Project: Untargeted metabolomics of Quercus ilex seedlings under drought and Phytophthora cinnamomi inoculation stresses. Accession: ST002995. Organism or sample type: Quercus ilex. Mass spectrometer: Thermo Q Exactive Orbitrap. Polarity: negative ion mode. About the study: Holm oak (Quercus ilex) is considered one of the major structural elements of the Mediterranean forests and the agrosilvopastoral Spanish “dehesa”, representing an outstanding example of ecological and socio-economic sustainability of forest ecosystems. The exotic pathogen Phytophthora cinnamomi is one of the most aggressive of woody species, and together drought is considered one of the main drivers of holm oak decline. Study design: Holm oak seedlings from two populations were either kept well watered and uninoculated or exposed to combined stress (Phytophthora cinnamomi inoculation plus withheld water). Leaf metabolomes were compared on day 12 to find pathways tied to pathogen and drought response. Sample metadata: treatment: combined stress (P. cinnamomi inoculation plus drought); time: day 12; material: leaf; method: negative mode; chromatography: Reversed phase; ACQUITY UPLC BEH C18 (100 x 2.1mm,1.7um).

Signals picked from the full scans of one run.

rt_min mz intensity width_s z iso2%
6.46 197.0818 1.7e7 4 1 -
6.46 539.2131 1.3e7 3 1 -
6.47 429.1762 7.7e6 5 1 -
6.47 187.0974 6.0e6 4 1 -
6.47 130.9440 5.2e6 4 - -
6.49 377.1815 2.4e7 7 1 3
6.49 417.2129 2.4e7 3 1 3
6.49 431.1921 1.6e7 4 1 4
6.49 587.2342 9.8e6 7 1 -
6.50 509.2236 5.8e7 3 1 5
6.50 499.1797 1.4e7 3 1 -
6.50 485.2003 1.4e7 4 1 4
6.50 577.2110 9.0e6 4 1 -
6.50 468.2324 5.1e6 4 1 -
6.53 723.5037 2.4e8 3 1 10
6.53 791.4898 2.7e7 4 1 11
6.53 713.4735 1.2e7 5 1 36
6.53 445.1689 1.2e7 7 1 3
6.53 775.4737 1.0e7 4 1 11
6.53 80.3905 5.6e6 3 - -
6.54 809.4482 5.9e6 6 1 15
6.56 287.1500 4.5e7 4 1 -
6.56 183.1024 5.9e6 4 1 -
6.57 489.1037 8.6e6 4 1 -
6.57 645.2761 7.5e6 4 1 8
6.57 113.9887 6.7e6 31 - -
6.57 379.1971 4.7e6 3 1 -
6.58 469.1925 4.6e6 3 1 -
6.60 116.9284 1.4e7 7 - -
6.60 571.2392 5.4e6 3 1 -
6.62 487.1457 4.5e6 4 1 -
6.64 507.2441 1.3e7 4 1 -
6.67 227.0713 2.4e7 4 1 -
6.67 609.1247 1.0e7 4 1 7
6.67 273.0768 6.0e6 4 1 -
6.68 489.1038 1.4e7 4 1 5
6.68 585.2341 9.9e6 3 1 -
6.71 505.2082 9.0e6 4 1 -
6.73 243.1236 1.7e7 3 1 -
6.73 157.0868 1.0e7 3 1 -
6.75 377.1816 5.3e7 4 1 3
6.75 445.1690 2.1e7 7 1 3
6.75 116.9284 1.6e7 9 - -
6.75 130.9440 6.7e6 12 - -
6.76 577.2861 1.3e7 3 1 7
6.78 517.1923 3.6e7 3 1 -
6.78 585.1797 6.9e6 3 1 -
6.78 431.1920 4.8e6 3 1 -
6.80 836.5884 1.7e8 4 1 13
6.80 904.5740 1.4e7 4 1 15
6.80 491.2837 8.5e6 5 1 4
6.80 423.2962 7.0e6 4 1 -
6.80 826.5577 6.4e6 5 1 40
6.80 888.5578 6.3e6 4 1 13
6.83 521.2598 9.0e6 4 1 6
6.86 505.1931 1.6e8 4 1 5
6.86 573.1797 2.9e7 4 1 6
6.86 557.1636 7.4e6 4 1 -
6.87 431.1920 6.3e6 6 1 -
6.90 377.1816 4.5e7 4 1 3
6.90 116.9284 1.6e7 4 - -
6.90 445.1689 1.6e7 4 1 -
6.91 130.9440 6.5e6 12 - -
6.93 443.2284 6.9e6 4 1 -
6.94 113.9887 6.7e6 16 - -
6.95 445.2442 9.7e6 4 1 -
6.97 116.9284 1.7e7 11 - -
7.00 113.9887 6.6e6 7 - -
7.01 483.1870 1.1e7 4 1 -
7.02 507.2081 4.4e7 4 1 4
7.02 949.6706 3.3e7 4 1 19
7.02 521.2597 1.1e7 4 1 5
7.02 575.1955 1.1e7 4 1 6
7.02 461.2026 6.3e6 4 1 -
7.04 491.2837 7.6e6 7 1 4
7.04 423.2962 6.3e6 7 1 4
7.04 593.1298 6.2e6 4 1 7
7.05 567.2078 8.6e6 4 1 -
7.05 635.1953 4.6e6 4 1 -
7.06 519.2078 1.7e7 6 1 86
7.09 569.2599 2.1e7 3 1 7
7.09 96.9695 1.9e7 75 - -
7.11 491.1922 1.6e7 4 1 -
7.11 267.1236 1.1e7 4 1 -
7.11 113.9887 6.8e6 6 - -
7.11 605.1848 5.0e6 3 1 -
7.11 537.1973 4.8e6 4 1 -
7.12 623.1404 4.4e6 3 1 9
7.13 477.1979 5.6e7 4 1 4
7.13 545.1848 1.2e7 4 1 -
7.13 445.2441 6.3e6 4 1 -
7.13 431.1918 4.4e6 5 1 -
7.16 116.9284 1.7e7 10 - -
7.17 373.1501 8.6e6 4 1 -
7.19 659.2706 6.4e6 3 1 10
7.19 543.2078 4.9e6 3 1 -
7.20 519.2078 4.6e6 6 1 -
7.22 491.2135 3.1e7 5 1 5
7.22 535.2029 2.6e7 4 1 4
7.22 507.2078 1.1e7 5 1 4
7.22 559.2003 7.1e6 4 1 -
7.22 603.1904 5.4e6 4 1 -
7.22 575.1953 5.3e6 4 1 -
7.22 503.2135 4.7e6 4 1 -
7.27 521.2235 8.8e6 4 1 -
7.28 113.9887 7.0e6 9 - -
7.30 493.2293 3.8e7 4 1 5
7.30 561.2162 7.8e6 4 1 -
7.31 164.9568 5.6e6 31 - -
7.34 373.1501 9.0e6 4 1 3
7.35 595.2758 1.8e7 4 1 -
7.35 625.2863 6.0e6 3 1 -
7.38 507.2078 2.0e7 4 1 5
7.39 243.1600 5.4e6 4 1 -
7.42 491.2137 4.7e7 5 1 2
7.42 559.2004 1.1e7 7 1 -
7.42 445.2074 4.4e6 5 1 -
7.46 493.2296 1.4e8 4 1 5
7.46 561.2163 4.5e7 4 1 6
7.46 447.2223 1.0e7 4 1 -
7.46 545.2002 6.3e6 4 1 5
7.46 579.1748 4.9e6 4 1 10
7.47 269.1394 1.2e7 5 1 1
7.49 373.1501 9.4e6 4 1 3
7.49 113.9887 7.3e6 16 - -
7.50 116.9284 1.8e7 8 - -
7.50 185.1182 1.2e7 4 1 -
7.50 130.9440 8.5e6 30 - -
7.52 655.3332 4.8e6 4 1 -
7.56 164.9569 6.0e6 15 - -
7.57 577.2863 6.1e6 5 1 6
7.60 635.1403 1.1e7 4 1 10
7.60 405.2856 8.0e6 4 1 -
7.61 493.2292 3.1e7 5 1 5
7.61 599.2344 1.2e7 5 1 -
7.61 561.2161 7.3e6 5 1 -
7.71 569.2237 1.2e7 4 1 6
7.76 116.9284 1.9e7 16 - -
7.76 130.9440 9.6e6 17 - -
7.77 405.2856 5.0e6 5 1 -
7.79 113.9887 7.3e6 16 - -
7.80 445.2442 8.0e6 4 1 -
7.80 173.1182 5.0e6 4 1 -
7.83 659.2707 1.1e7 3 1 10
7.83 569.2234 7.6e6 4 1 -
7.87 559.2761 5.0e7 4 1 6
7.87 627.2633 8.5e6 4 1 7
7.91 130.9440 1.0e7 7 - -
7.91 113.9887 7.2e6 5 - -
7.94 116.9284 2.0e7 11 - -
7.97 130.9440 1.1e7 15 - -
7.97 445.2441 6.4e6 4 1 -
7.98 407.3013 1.5e7 5 1 4
7.98 475.2887 6.0e6 5 1 4
7.99 451.1973 1.9e7 4 1 5
8.05 227.1288 7.5e6 4 1 -
8.08 242.1762 1.3e7 3 1 -
8.08 327.2174 4.6e6 5 1 -
8.13 116.9284 2.1e7 8 - -
8.17 445.2443 4.4e6 5 1 -
8.19 561.2916 4.3e6 3 1 -
8.24 781.1772 5.7e6 6 1 15
8.27 559.2757 1.5e7 5 1 5
8.27 405.2856 5.8e6 4 1 -
8.31 130.9440 1.2e7 11 - -
8.34 331.2488 8.1e6 4 1 -
8.36 693.3852 1.0e7 4 1 -
8.36 761.3729 4.4e6 4 1 -
8.38 695.4011 3.6e7 3 1 10
8.38 763.3884 1.1e7 4 1 12
8.40 405.2856 7.7e6 4 1 -
8.62 823.1879 5.2e6 3 1 15
8.65 293.1758 4.7e6 4 1 -
8.68 601.3228 1.1e7 4 1 8
8.70 391.3064 6.3e6 9 1 3
8.72 100.9336 2.2e7 4 - -
8.77 823.1879 5.7e6 4 1 15
8.79 577.2863 7.9e6 3 1 6
8.89 391.3065 6.6e6 6 1 4
8.91 116.9284 2.1e7 45 - -
8.91 130.9440 1.7e7 66 - -
8.91 110.9757 5.0e6 28 - -
8.98 389.2907 8.2e6 4 1 -
8.99 841.4593 3.3e7 4 1 15
8.99 909.4465 7.9e6 4 1 17
9.07 248.9604 1.2e8 18 1 1
9.07 394.2960 1.3e7 3 1 -
9.08 841.4593 3.3e7 4 1 15
9.08 909.4465 7.5e6 4 1 15
9.08 166.9936 6.6e6 17 - -
9.12 112.9855 3.7e8 184 - -
9.14 695.4008 8.1e6 4 1 12
9.15 559.2757 1.2e7 11 1 -
9.23 695.4008 5.2e6 3 1 12
9.30 100.9335 2.8e7 26 - -
9.31 116.9284 2.0e7 15 - -
9.37 269.1312 4.8e6 4 1 -
9.44 825.4641 4.6e6 3 1 -
9.46 100.9336 2.6e7 5 - -
9.55 116.9284 1.9e7 24 - -
9.60 112.9855 3.8e8 24 - -
9.60 96.9695 1.6e7 12 - -
9.72 293.2124 3.4e7 3 1 2
9.72 361.1995 5.7e6 3 1 -
9.74 100.9336 2.7e7 4 - -
9.79 110.9757 5.6e6 56 - -
9.80 100.9336 2.8e7 4 - -
9.80 250.1447 6.1e6 3 1 -
9.91 297.1527 1.1e7 7 1 4
9.94 295.2276 4.5e6 3 1 -
9.97 112.9855 3.8e8 6 - -
10.02 721.3652 3.0e7 3 1 10
10.02 100.9336 2.9e7 5 - -
10.02 789.3526 7.8e6 3 1 -
10.10 112.9855 3.8e8 20 - -
10.10 562.3147 6.9e6 3 1 -
10.11 721.3652 2.6e7 3 1 10
10.11 789.3526 6.9e6 3 1 -
10.11 166.9936 5.4e6 27 - -
10.13 297.2433 1.7e7 3 1 -
10.18 559.3123 4.5e7 3 1 6
10.18 265.1479 3.5e7 3 1 4
10.18 627.2996 1.0e7 3 1 6
10.21 562.3148 7.9e6 3 1 -
10.21 115.9206 6.2e6 195 - -
10.22 474.2624 4.6e6 3 1 -
10.26 559.3123 3.5e7 3 1 7
10.26 311.1685 1.5e7 16 1 5
10.26 627.2996 8.3e6 2 1 7
10.29 485.2756 4.7e6 6 1 5
10.35 112.9855 3.7e8 9 - -
10.35 116.9284 1.2e7 20 - -
10.41 561.3277 6.8e6 3 1 -
10.47 593.2730 4.4e6 3 1 -
10.50 561.3277 5.6e6 3 - -
10.52 699.3806 5.7e6 3 1 -
10.54 100.9335 3.0e7 11 - -
10.54 309.1740 1.1e7 4 1 -
10.59 393.1716 6.0e6 18 - -
10.60 325.1843 6.0e7 17 1 4
10.60 311.1686 1.2e7 8 1 4
10.60 566.3461 4.5e6 3 1 -
10.62 540.3304 6.5e6 3 1 -
10.64 455.3530 1.1e7 3 1 -
10.64 523.3401 4.9e6 3 1 -
10.66 130.9441 1.8e7 206 - -
10.71 353.2001 6.3e6 4 1 3
10.77 116.9284 8.4e6 3 - -
10.82 112.9855 4.1e8 45 1 -
10.82 116.9284 8.6e6 4 - -
10.89 100.9335 3.0e7 20 - -
11.02 100.9336 2.8e7 5 - -
11.09 377.2727 7.3e6 5 1 4
11.12 481.2572 5.2e6 4 1 5
11.16 293.1793 9.9e6 5 1 4
11.19 96.9695 1.6e7 97 - -
11.25 100.9335 2.5e7 9 - -
11.32 100.9336 2.5e7 3 - -
11.35 481.2571 4.6e6 5 1 4
11.47 96.9695 1.8e7 14 - -
11.54 112.9855 2.7e8 11 - -
11.54 96.9695 1.9e7 6 - -
11.55 520.9098 5.6e6 145 - -
11.73 339.1996 4.4e6 16 1 5
11.76 384.9352 1.2e7 185 - -
11.88 96.9695 2.2e7 11 - -
11.91 316.9477 2.0e7 169 - -
11.91 452.9227 8.2e6 146 - -
11.91 446.9057 5.4e6 152 - -
12.01 509.2880 5.0e6 6 1 6
12.12 96.9695 2.5e7 14 - -
12.16 519.4051 4.9e6 3 1 -
12.16 514.8928 4.6e6 143 - -
12.53 158.9784 8.3e6 67 - -
12.77 254.9264 9.7e6 117 - -
12.79 180.9730 2.1e7 209 1 1
12.84 158.9785 9.4e6 35 1 -
12.84 322.9136 7.7e6 107 - -
12.86 390.9011 5.1e6 107 - -
12.90 232.9443 7.4e6 120 - -
12.96 112.9855 3.4e8 88 - -
12.98 164.9569 1.9e7 118 - -
13.07 378.9182 7.9e6 153 - -
13.09 310.9309 9.7e6 150 1 2
13.10 174.9560 4.5e7 12 1 1
13.11 242.9434 1.6e7 137 1 -
13.11 316.8967 4.8e6 50 - -
13.13 248.9094 5.7e6 20 - -
13.15 304.9138 4.8e6 14 1 -
13.19 96.9696 4.5e7 3 - -
13.21 192.9933 8.3e6 7 1 -
13.21 206.9726 5.0e6 6 1 -
13.23 112.9855 5.5e8 8 1 -
13.25 78.9590 5.8e6 11 - -
13.27 112.9808 1.0e7 8 - -
13.27 226.9275 8.7e6 15 - -
13.27 197.9631 7.4e6 6 - -
13.29 78.9590 6.3e6 5 - -
13.29 248.0798 4.4e6 5 2 -
13.30 212.9107 7.9e6 6 - -
13.30 248.8492 4.8e6 3 - -
13.31 170.8331 3.4e7 3 1 48
13.31 168.8361 2.3e7 3 - -
13.31 174.8287 7.8e6 3 - -
13.33 112.9855 2.4e9 6 1 -
13.33 226.9784 2.2e8 5 1 1
13.33 110.9757 1.9e8 4 1 11
13.33 134.8945 2.1e7 4 - -
13.33 273.8271 9.5e6 3 - -
13.33 125.0007 7.3e6 4 - -
13.33 136.8914 6.2e6 4 - -
13.33 154.9281 6.2e6 5 - -
13.33 230.9344 4.9e6 4 - -
13.34 96.9695 1.0e8 10 - -
13.34 210.9624 2.3e7 4 1 -
13.38 116.9284 1.6e7 10 - -
13.38 164.9569 1.5e7 36 - -
13.41 96.9695 1.5e8 6 - -
13.41 78.9590 1.5e7 6 - -
13.44 221.9467 6.0e6 15 - -
13.46 78.9590 1.4e7 5 - -
13.48 247.8578 5.0e6 39 - -
13.57 96.9695 1.4e8 12 - -
13.80 96.9695 1.2e8 8 - -
13.83 96.9601 1.6e7 29 - -
13.88 116.9284 1.3e7 37 - -
13.99 96.9695 1.0e8 7 - -
14.03 96.9601 1.3e7 15 - -
14.13 78.9590 9.2e6 6 - -
14.18 96.9695 1.0e8 14 - -
14.18 78.9590 9.6e6 12 - -
14.36 78.9589 8.2e6 6 - -
14.39 112.9855 2.5e8 13 - -
14.39 116.9284 1.4e7 13 - -
14.40 96.9695 9.1e7 12 - -
14.55 112.9855 2.6e8 16 - -
14.55 116.9284 1.3e7 3 - -
14.55 78.9590 8.4e6 23 - -
14.73 96.9695 8.0e7 15 - -
14.82 112.9855 2.4e8 7 - -
